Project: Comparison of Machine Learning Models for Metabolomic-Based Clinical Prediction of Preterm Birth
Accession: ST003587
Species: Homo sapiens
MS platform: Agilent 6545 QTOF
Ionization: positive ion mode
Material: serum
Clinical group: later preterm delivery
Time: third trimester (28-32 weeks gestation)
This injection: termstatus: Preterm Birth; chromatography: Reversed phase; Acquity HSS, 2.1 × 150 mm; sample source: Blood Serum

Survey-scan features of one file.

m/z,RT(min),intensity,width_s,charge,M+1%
209.153,8.10,8.7e2,5,-,-
307.186,8.10,2.6e3,3,1,20
353.192,8.10,1.2e3,5,-,-
289.140,8.10,1.1e3,4,-,-
461.270,8.10,8.0e2,8,-,-
421.181,8.11,5.8e2,5,-,-
402.247,8.11,1.8e3,3,-,-
311.182,8.11,9.6e2,8,-,-
492.180,8.11,6.3e2,4,-,-
178.123,8.12,1.5e3,4,-,-
330.166,8.13,1.0e3,5,-,-
423.178,8.13,9.2e2,4,-,-
469.173,8.13,9.2e2,3,-,-
232.600,8.13,1.5e3,4,-,-
349.160,8.13,7.6e2,4,-,-
417.244,8.13,7.5e2,8,-,-
281.135,8.14,2.3e3,4,1,16
425.213,8.14,2.1e3,4,-,-
265.103,8.14,1.6e3,4,-,-
347.218,8.14,7.1e2,5,-,-
305.171,8.15,5.8e2,13,-,-
286.273,8.16,1.4e3,4,-,-
156.577,8.16,7.6e2,4,-,-
233.114,8.16,2.1e3,5,-,-
652.398,8.18,6.3e2,12,-,-
401.249,8.18,5.7e2,8,-,-
299.182,8.19,2.7e3,4,1,18
630.385,8.19,1.0e3,11,2,53
351.176,8.19,1.5e3,4,1,24
608.874,8.19,7.4e2,10,-,-
379.207,8.19,6.5e2,5,-,-
307.150,8.19,5.8e2,14,-,-
302.304,8.20,1.9e3,4,1,21
140.068,8.20,1.4e3,21,-,-
244.637,8.20,1.3e3,3,2,29
265.148,8.20,1.2e3,4,-,-
373.218,8.20,8.2e2,4,-,-
285.064,8.20,6.8e2,4,-,-
450.320,8.21,2.4e3,3,1,25
414.298,8.21,2.2e3,3,1,26
432.309,8.21,1.9e3,3,1,28
347.265,8.21,7.0e2,3,-,-
353.155,8.21,5.9e2,4,-,-
383.167,8.21,6.1e2,4,-,-
439.191,8.22,6.1e2,4,-,-
395.202,8.22,5.7e2,5,-,-
263.161,8.22,4.2e3,6,1,14
586.359,8.22,1.4e3,11,1,24
410.183,8.23,1.4e3,2,-,-
437.176,8.23,1.4e3,3,-,-
240.120,8.24,1.7e3,5,-,-
215.103,8.24,6.5e2,3,-,-
564.346,8.25,1.7e3,11,2,59
255.098,8.25,1.3e3,3,-,-
233.151,8.25,9.3e2,6,-,-
586.861,8.25,8.7e2,10,-,-
248.162,8.25,7.8e2,4,-,-
199.169,8.25,6.7e2,5,-,-
213.148,8.25,1.8e3,4,-,-
275.122,8.25,1.7e3,4,-,-
608.372,8.25,1.2e3,11,1,27
153.127,8.25,5.9e2,4,-,-
258.278,8.25,5.7e2,5,-,-
309.130,8.26,6.3e2,6,-,-
343.207,8.26,6.2e2,7,-,-
196.591,8.26,5.6e2,4,-,-
387.178,8.26,2.5e3,4,1,17
253.140,8.26,2.4e3,4,1,17
425.134,8.26,1.7e3,4,1,32
155.570,8.26,1.5e3,4,2,19
404.205,8.26,1.4e3,4,-,-
396.239,8.26,9.0e2,12,-,-
185.153,8.26,6.3e2,4,-,-
316.187,8.27,7.8e2,4,-,-
423.197,8.27,7.5e2,5,-,-
135.056,8.27,5.5e2,4,-,-
542.333,8.27,1.8e3,10,2,64
440.265,8.27,6.1e2,13,-,-
189.091,8.28,1.1e3,4,-,-
418.252,8.28,7.6e2,13,-,-
291.205,8.28,7.5e2,4,-,-
207.135,8.29,2.0e3,4,1,16
367.208,8.29,1.9e3,4,1,20
224.604,8.29,5.9e2,2,-,-
359.181,8.30,3.0e3,8,1,19
347.180,8.30,1.0e3,4,-,-
335.182,8.30,2.3e3,4,1,17
351.215,8.30,2.0e3,4,-,-
303.216,8.31,2.6e3,4,1,16
191.598,8.31,1.2e3,4,-,-
171.085,8.31,1.2e3,3,2,22
96.960,8.31,1.2e3,127,-,-
259.129,8.31,7.4e2,7,-,-
327.155,8.31,5.5e2,5,-,-
285.205,8.31,3.4e3,4,1,16
520.320,8.31,1.8e3,11,-,-
374.226,8.32,9.3e2,14,2,42
341.191,8.32,6.5e2,5,-,-
498.307,8.33,1.9e3,12,2,53
331.150,8.33,9.3e2,9,-,-
